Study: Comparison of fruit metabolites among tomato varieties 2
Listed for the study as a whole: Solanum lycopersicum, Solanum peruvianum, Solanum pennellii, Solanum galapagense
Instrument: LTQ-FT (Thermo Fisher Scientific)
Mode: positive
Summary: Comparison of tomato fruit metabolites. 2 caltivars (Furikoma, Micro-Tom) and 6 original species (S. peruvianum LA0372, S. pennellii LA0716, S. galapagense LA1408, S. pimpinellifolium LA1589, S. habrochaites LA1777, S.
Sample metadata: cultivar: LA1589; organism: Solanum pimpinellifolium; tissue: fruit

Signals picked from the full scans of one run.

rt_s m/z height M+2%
397 1044.375 2.6e4 -
397 1495.789 2.3e4 -
399 163.060 2.2e4 -
401 263.087 3.0e4 -
401 515.081 2.5e4 -
401 981.472 1.6e4 -
404 249.206 4.5e4 -
406 839.231 7.7e4 -
407 522.203 8.1e4 -
407 652.229 6.2e4 -
407 609.270 4.3e4 -
407 811.416 4.1e4 -
407 204.087 2.6e4 -
407 330.139 2.5e4 -
409 295.102 6.8e4 -
409 351.069 4.2e4 -
409 263.016 2.6e4 -
409 381.035 1.8e4 -
409 609.290 1.6e4 -
411 195.088 1.4e4 -
413 1027.380 5.6e4 -
413 277.101 5.2e4 -
413 386.111 4.3e4 -
413 610.273 1.4e4 -
415 325.043 6.3e4 -
416 324.059 6.5e4 -
416 258.108 4.9e4 -
417 430.191 5.5e4 -
417 384.150 3.9e4 -
417 323.097 3.6e4 -
419 361.052 4.5e4 -
420 159.114 3.8e4 -
424 324.237 2.0e4 -
425 321.092 2.6e4 -
427 294.263 2.1e4 -
429 810.372 1.7e4 -
431 251.069 2.0e4 -
431 213.097 1.7e4 -
434 148.043 3.9e4 -
434 292.102 2.0e4 -
